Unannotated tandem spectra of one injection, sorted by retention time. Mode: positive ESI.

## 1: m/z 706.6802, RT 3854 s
[106.914,5] | [159.960,6] | [175.060,4] | [184.073,100] | [232.280,5] | [234.267,5] | [260.818,5] | [276.300,5] | [300.942,5] | [301.372,5] | [344.759,5] | [372.159,5] | [481.672,4] | [640.349,5]

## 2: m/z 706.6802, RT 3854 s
[185.204,9] | [440.694,9] | [492.697,8] | [548.026,8] | [548.847,7] | [559.815,7] | [566.927,13] | [579.535,15] | [580.586,12] | [581.637,21] | [593.936,7] | [609.851,17] | [631.095,17] | [631.920,77] | [646.923,7] | [647.982,19] | [649.338,15] | [649.969,100] | [650.888,10] | [651.919,21] | [661.087,9] | [671.987,12] | [673.029,9] | [675.099,8] | [675.887,8] | [689.130,50] | [690.024,88] | [690.934,29]

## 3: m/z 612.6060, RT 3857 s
[265.054,100] | [357.326,4] | [593.925,5] | [594.866,30] | [595.821,15]

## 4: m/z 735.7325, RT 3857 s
[184.125,29] | [185.056,8] | [594.821,6] | [630.843,51] | [648.817,100] | [652.783,10] | [653.862,4] | [677.855,12] | [679.751,6] | [690.993,5] | [691.810,5] | [700.968,7] | [703.895,5] | [716.934,29] | [717.874,44] | [718.913,19]

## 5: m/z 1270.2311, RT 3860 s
[479.536,18] | [499.776,28] | [587.600,23] | [595.756,30] | [657.647,43] | [658.561,25] | [659.673,29] | [676.427,19] | [684.998,47] | [686.894,50] | [687.946,17] | [693.942,21] | [699.810,33] | [711.672,23] | [797.424,48] | [808.133,26] | [886.229,18] | [931.773,23] | [1018.118,25] | [1041.318,19] | [1138.098,23] | [1158.310,22] | [1182.401,30] | [1198.659,85] | [1208.797,39] | [1210.468,49] | [1211.376,25] | [1252.234,100]

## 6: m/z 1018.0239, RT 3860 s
[91.907,7] | [97.055,6] | [101.041,5] | [102.077,7] | [166.160,13] | [227.202,15] | [246.242,7] | [255.230,10] | [268.300,11] | [289.691,6] | [296.331,8] | [309.281,7] | [342.123,7] | [368.354,9] | [369.346,7] | [417.292,8] | [492.653,6] | [496.545,93] | [511.048,7] | [522.560,100] | [565.980,6] | [660.880,7] | [861.207,7] | [869.579,6] | [934.916,6] | [976.873,6]

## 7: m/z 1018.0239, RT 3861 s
[417.719,5] | [457.512,5] | [496.762,92] | [522.777,100] | [604.841,6] | [710.771,5] | [734.956,5] | [936.024,10] | [962.002,5] | [986.119,5] | [1000.085,20]

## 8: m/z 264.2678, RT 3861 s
[70.105,4] | [82.045,100] | [93.117,5] | [122.105,6] | [126.054,4] | [127.871,6] | [135.950,4] | [165.191,6] | [175.210,13] | [245.303,23] | [248.185,12]

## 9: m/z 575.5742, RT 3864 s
[137.176,5] | [165.157,5] | [169.137,5] | [179.219,5] | [197.207,6] | [225.269,10] | [235.285,4] | [239.277,10] | [267.273,14] | [281.348,13] | [295.356,11] | [305.347,5] | [309.378,15] | [323.402,17] | [365.432,17] | [407.463,14] | [421.491,14] | [491.553,11] | [501.666,5] | [505.675,9] | [517.695,5] | [519.678,11] | [529.768,7] | [539.771,8] | [556.740,9] | [557.737,100] | [558.734,6]

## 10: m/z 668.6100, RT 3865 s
[214.217,10] | [228.232,16] | [242.247,17] | [256.263,18] | [270.280,14] | [296.330,11] | [311.295,10] | [312.295,7] | [324.362,100] | [327.349,30] | [340.357,8] | [366.375,11] | [384.385,11] | [450.505,7] | [464.518,22] | [478.533,25] | [482.490,12] | [492.549,21] | [496.508,37] | [506.564,11] | [510.523,75] | [524.539,90] | [538.554,97] | [552.570,81] | [566.586,53] | [580.600,16] | [612.461,11] | [650.684,87]

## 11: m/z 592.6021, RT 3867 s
[95.086,4] | [97.065,3] | [97.101,4] | [109.101,3] | [111.117,3] | [121.101,2] | [123.117,4] | [126.128,2] | [151.148,2] | [237.222,2] | [240.269,2] | [252.269,2] | [265.252,10] | [267.266,2] | [284.296,1] | [293.283,4] | [295.300,3] | [298.310,3] | [312.363,2] | [321.316,3] | [326.342,3] | [340.392,2] | [354.373,2] | [564.607,37] | [574.594,8] | [592.598,100]

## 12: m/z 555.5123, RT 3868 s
[145.140,20] | [155.135,6] | [158.158,8] | [159.153,5] | [173.160,100] | [187.219,9] | [217.250,8] | [219.253,24] | [497.719,5] | [499.592,12] | [527.801,6] | [536.829,25] | [537.757,50] | [538.655,20]

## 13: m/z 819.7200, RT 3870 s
[184.115,100] | [185.080,38] | [186.097,13] | [759.978,5] | [801.209,8] | [802.002,22]

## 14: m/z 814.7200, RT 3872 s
[629.806,39] | [634.954,5] | [652.875,100] | [673.917,9] | [796.870,12]

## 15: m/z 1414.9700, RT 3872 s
[470.511,36] | [590.595,26] | [603.604,31] | [639.742,30] | [642.104,31] | [680.931,27] | [789.955,66] | [803.859,49] | [819.765,54] | [825.749,32] | [828.568,37] | [867.448,36] | [879.981,80] | [971.290,33] | [1048.357,40] | [1051.225,42] | [1133.304,28] | [1186.292,57] | [1213.183,45] | [1235.716,36] | [1260.629,38] | [1302.480,45] | [1331.397,31] | [1354.433,29] | [1355.328,35] | [1357.580,70] | [1396.538,100] | [1397.645,93]

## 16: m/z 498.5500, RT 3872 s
[184.206,10] | [185.209,7] | [212.237,6] | [213.241,6] | [240.269,55] | [241.272,55] | [242.275,5] | [244.264,7] | [245.267,6] | [268.300,77] | [269.303,100] | [270.307,8] | [272.295,9] | [273.298,10] | [296.331,43] | [297.335,69] | [298.338,7] | [300.326,5] | [301.330,7] | [325.366,8] | [353.397,9] | [479.538,75] | [480.541,16] | [498.552,94]

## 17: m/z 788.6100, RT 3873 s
[184.162,100] | [185.137,5] | [603.739,59] | [647.786,5] | [770.078,8] | [770.981,15]

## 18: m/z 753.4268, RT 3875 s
[340.071,18] | [379.450,100] | [697.808,16] | [735.763,12] | [736.560,30]

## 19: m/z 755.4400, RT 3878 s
[340.153,72] | [341.152,30] | [342.148,21] | [364.447,25] | [365.449,9] | [378.772,16] | [390.407,10] | [391.478,11] | [392.438,14] | [393.455,5] | [624.901,13] | [695.779,10] | [696.703,6] | [697.784,13] | [698.777,29] | [699.786,11] | [735.289,4] | [736.182,14] | [737.059,57] | [737.748,100] | [738.659,58] | [739.706,6]

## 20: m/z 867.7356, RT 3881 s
[184.074,23] | [496.700,9] | [497.734,14] | [683.856,5] | [806.870,8] | [807.891,100] | [808.861,54] | [849.978,15]

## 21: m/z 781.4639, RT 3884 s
[146.982,61] | [634.650,11] | [635.653,5] | [656.631,100] | [657.635,43]

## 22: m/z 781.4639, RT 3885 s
[390.425,5] | [479.542,6] | [481.540,4] | [656.863,100] | [657.865,57] | [721.095,4] | [721.835,7] | [722.749,4] | [737.864,5] | [762.946,8] | [763.913,8]

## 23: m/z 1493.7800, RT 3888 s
[333.259,21] | [583.561,18] | [606.522,21] | [811.836,22] | [863.778,19] | [865.814,39] | [875.664,24] | [879.539,19] | [890.838,28] | [895.908,32] | [916.997,52] | [919.724,21] | [934.091,19] | [1007.130,19] | [1114.265,60] | [1152.737,23] | [1171.057,25] | [1285.243,22] | [1300.139,41] | [1311.498,45] | [1365.724,21] | [1372.653,46] | [1408.562,34] | [1415.150,40] | [1450.763,38] | [1475.839,100] | [1476.595,68] | [1493.800,84]

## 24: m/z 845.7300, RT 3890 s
[184.140,100] | [185.147,19] | [186.136,4] | [660.847,16] | [827.085,8] | [828.058,19]

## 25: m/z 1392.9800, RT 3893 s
[463.768,14] | [521.606,19] | [561.583,17] | [575.767,28] | [589.847,11] | [729.765,12] | [789.286,11] | [799.618,44] | [817.745,41] | [818.815,66] | [819.627,35] | [825.669,54] | [827.609,33] | [837.119,15] | [843.620,16] | [844.822,49] | [845.661,58] | [853.764,27] | [854.928,36] | [871.693,36] | [872.717,100] | [1099.305,15] | [1150.307,20] | [1169.309,15] | [1294.334,21] | [1333.484,27] | [1345.657,24] | [1375.674,19]

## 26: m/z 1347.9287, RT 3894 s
[294.992,24] | [485.320,22] | [592.603,25] | [600.671,31] | [641.040,15] | [689.662,42] | [713.572,26] | [721.861,18] | [743.757,18] | [746.651,40] | [747.703,21] | [761.734,67] | [770.589,13] | [786.853,62] | [860.312,35] | [981.636,15] | [1010.219,35] | [1013.315,21] | [1054.247,34] | [1091.063,21] | [1174.345,23] | [1235.559,18] | [1287.615,30] | [1289.763,36] | [1290.388,20] | [1301.435,18] | [1329.523,17] | [1330.606,100]

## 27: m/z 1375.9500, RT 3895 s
[547.894,23] | [573.378,33] | [686.937,50] | [716.736,27] | [745.553,37] | [790.830,43] | [801.708,20] | [802.978,32] | [851.908,20] | [855.799,23] | [880.643,25] | [1023.528,42] | [1036.302,49] | [1073.482,20] | [1077.243,20] | [1090.338,49] | [1120.452,42] | [1139.070,33] | [1289.741,25] | [1314.342,31] | [1318.485,25] | [1327.757,41] | [1335.247,72] | [1340.432,67] | [1341.421,69] | [1357.905,100] | [1358.715,89] | [1359.571,30]

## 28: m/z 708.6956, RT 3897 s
[471.302,5] | [485.317,6] | [499.335,5] | [513.348,5] | [527.363,5] | [541.379,13] | [597.443,100] | [653.505,59]

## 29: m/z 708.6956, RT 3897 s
[597.693,9] | [653.763,100] | [691.930,7]

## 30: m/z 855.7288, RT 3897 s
[184.067,100] | [713.862,6] | [714.862,92] | [742.915,21] | [743.892,8] | [795.938,7] | [796.845,25] | [837.153,7] | [837.992,44]

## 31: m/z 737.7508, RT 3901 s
[467.571,13] | [480.557,6] | [481.579,80] | [534.855,5] | [535.810,4] | [547.537,4] | [551.702,22] | [573.717,4] | [624.889,5] | [650.840,6] | [665.965,5] | [677.952,9] | [679.819,10] | [681.708,66] | [691.893,8] | [693.801,6] | [701.924,11] | [702.868,36] | [705.758,16] | [707.928,7] | [709.910,8] | [719.049,19] | [719.910,100] | [720.950,36] | [731.127,5]

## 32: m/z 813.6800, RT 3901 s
[184.207,100] | [628.803,5] | [672.982,6] | [726.797,5] | [753.926,4] | [757.929,7] | [795.300,5] | [796.004,40]

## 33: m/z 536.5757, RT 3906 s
[281.173,12] | [438.759,19] | [503.460,22] | [517.886,10] | [519.100,100] | [519.929,10]

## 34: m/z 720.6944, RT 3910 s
[184.127,27] | [450.415,6] | [451.396,10] | [576.715,5] | [577.721,5] | [579.792,15] | [580.690,5] | [593.574,7] | [594.595,9] | [601.666,5] | [605.781,5] | [633.868,5] | [644.860,18] | [657.908,4] | [659.892,5] | [660.888,6] | [662.953,28] | [663.876,4] | [674.893,4] | [684.916,9] | [685.881,15] | [688.912,4] | [701.962,26] | [702.907,100] | [703.821,35]

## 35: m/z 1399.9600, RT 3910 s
[547.739,6] | [548.745,41] | [549.785,21] | [550.798,14] | [575.917,14] | [576.815,43] | [577.784,42] | [578.793,6] | [580.022,10] | [651.928,5] | [795.662,6] | [806.771,6] | [821.787,14] | [822.788,42] | [823.705,100] | [824.689,62] | [825.766,25] | [833.775,15] | [837.872,6] | [848.978,5] | [850.042,20] | [850.799,43] | [851.831,61] | [852.831,71] | [853.744,14] | [877.031,5] | [1340.320,5] | [1381.892,32]

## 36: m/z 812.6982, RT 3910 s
[184.073,100] | [207.998,21] | [423.383,20] | [605.549,6]

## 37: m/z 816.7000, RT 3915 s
[184.145,100] | [185.116,13] | [631.755,45] | [675.823,42] | [798.322,4] | [798.980,29]

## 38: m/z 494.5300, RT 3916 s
[450.685,36] | [476.637,100]

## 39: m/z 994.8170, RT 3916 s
[418.423,10] | [431.502,8] | [434.482,19] | [497.829,18] | [498.749,8] | [559.709,9] | [561.679,24] | [587.785,16] | [601.711,15] | [603.716,7] | [629.953,17] | [656.648,30] | [658.934,9] | [683.933,8] | [684.795,7] | [728.603,9] | [754.866,12] | [853.995,20] | [863.719,6] | [935.043,9] | [936.243,10] | [937.170,11] | [944.848,11] | [949.166,6] | [959.043,14] | [976.496,20] | [977.197,100] | [978.050,6]

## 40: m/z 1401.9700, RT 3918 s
[549.828,31] | [623.649,33] | [681.449,46] | [760.863,31] | [766.721,49] | [798.982,60] | [799.801,61] | [820.776,38] | [822.784,72] | [823.867,43] | [825.045,36] | [834.862,51] | [852.906,51] | [855.920,40] | [950.281,41] | [1063.530,67] | [1077.342,31] | [1102.146,69] | [1125.237,86] | [1144.878,61] | [1152.213,35] | [1153.249,48] | [1162.216,34] | [1189.206,34] | [1302.242,30] | [1366.444,40] | [1384.205,95] | [1395.632,100]

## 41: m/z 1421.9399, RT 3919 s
[547.655,15] | [573.676,35] | [575.684,39] | [601.706,14] | [821.682,35] | [831.680,4] | [847.671,100] | [848.708,4] | [849.690,92] | [875.701,41]

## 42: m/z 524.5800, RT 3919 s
[505.817,20] | [506.755,100] | [507.701,12]

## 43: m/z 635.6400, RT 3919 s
[95.084,98] | [111.953,84] | [113.114,72] | [156.810,73] | [188.234,71] | [338.354,100] | [355.916,78] | [436.845,88] | [450.997,84]

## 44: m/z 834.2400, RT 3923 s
[149.045,49] | [167.055,18] | [184.072,13] | [221.084,53] | [222.085,9] | [223.080,13] | [225.043,31] | [239.094,35] | [240.095,9] | [281.051,30] | [282.050,9] | [283.048,12] | [285.009,29] | [287.005,10] | [299.061,61] | [300.062,20] | [301.058,27] | [341.018,11] | [343.015,9] | [344.975,12] | [355.069,100] | [356.070,51] | [357.067,68] | [359.028,28] | [361.025,20] | [415.034,16] | [416.038,11] | [417.035,15]

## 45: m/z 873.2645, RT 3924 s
[184.221,26] | [185.154,12] | [687.846,100] | [688.924,13] | [761.058,6] | [814.941,4] | [817.914,4] | [855.156,14] | [856.053,12]

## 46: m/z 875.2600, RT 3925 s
[256.263,9] | [347.705,13] | [424.850,9] | [516.782,16] | [574.830,15] | [601.849,38] | [608.715,14] | [618.472,14] | [630.731,13] | [687.964,10] | [689.076,12] | [689.971,87] | [690.856,45] | [695.981,12] | [726.091,10] | [733.888,15] | [735.149,13] | [788.085,10] | [815.249,9] | [816.088,30] | [817.143,36] | [818.990,34] | [824.880,30] | [839.231,19] | [840.299,14] | [857.437,100] | [858.209,54] | [875.270,97]

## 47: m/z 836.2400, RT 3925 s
[149.045,53] | [151.041,20] | [164.008,15] | [167.055,18] | [221.084,42] | [222.085,17] | [223.080,27] | [225.043,23] | [227.039,18] | [239.095,31] | [241.091,18] | [281.051,25] | [282.052,12] | [283.048,21] | [285.009,25] | [286.009,13] | [287.007,23] | [299.061,45] | [300.062,24] | [301.058,42] | [355.070,61] | [356.070,55] | [357.067,100] | [358.068,40] | [359.060,29] | [360.027,16] | [361.026,30] | [417.034,26]

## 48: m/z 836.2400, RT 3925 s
[267.144,8] | [268.144,6] | [269.113,12] | [281.147,21] | [282.151,14] | [283.154,19] | [284.179,5] | [355.198,52] | [356.174,50] | [357.190,100] | [358.164,44] | [359.177,28] | [429.237,6] | [430.261,6] | [431.219,13] | [432.217,9] | [433.180,7] | [504.346,8] | [505.256,17] | [506.302,10] | [507.289,12] | [776.882,13] | [777.859,7] | [779.986,5] | [792.862,29] | [793.828,8] | [818.120,7] | [819.304,11]

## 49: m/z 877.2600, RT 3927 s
[521.741,8] | [575.647,25] | [577.822,15] | [585.716,11] | [602.854,15] | [603.784,11] | [606.980,12] | [621.660,9] | [623.725,13] | [691.883,20] | [694.961,10] | [704.158,8] | [796.009,15] | [817.055,24] | [817.907,19] | [818.937,100] | [820.954,8] | [822.096,10] | [827.981,21] | [833.949,12] | [835.020,10] | [841.322,10] | [842.129,8] | [845.054,8] | [850.098,8] | [859.035,39] | [859.951,35] | [860.682,12]

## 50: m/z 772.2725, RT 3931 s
[149.045,71] | [167.055,27] | [184.073,22] | [209.012,5] | [221.084,93] | [225.043,100] | [227.022,7] | [239.095,64] | [281.051,29] | [285.010,8] | [295.103,9] | [299.062,57] | [355.070,8]

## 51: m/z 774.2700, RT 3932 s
[149.045,70] | [150.044,9] | [151.041,10] | [167.055,27] | [184.073,29] | [221.084,100] | [222.084,28] | [223.081,28] | [225.043,83] | [226.043,18] | [227.038,21] | [239.095,69] | [240.095,18] | [241.091,17] | [281.051,25] | [282.052,7] | [283.048,9] | [295.103,28] | [296.103,11] | [297.101,12] | [299.061,44] | [300.061,13] | [301.059,22] | [355.069,9] | [357.067,6] | [369.121,10] | [370.122,7] | [371.119,7]

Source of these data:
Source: Homo sapiens
Acquired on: LTQ Orbitrap Velos
Preparation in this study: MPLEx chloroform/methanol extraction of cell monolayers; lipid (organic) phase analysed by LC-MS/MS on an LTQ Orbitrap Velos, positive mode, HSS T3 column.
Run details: time: 36 h; method: lipidomics LC-MS/MS positive mode, HSS T3 column, LTQ Orbitrap Velos; treatment: mock infection; material: primary human airway epithelial cells
Dataset: Primary human airway epithelial cells lipidome response to an icMERS coronavirus MHAE003
Keywords: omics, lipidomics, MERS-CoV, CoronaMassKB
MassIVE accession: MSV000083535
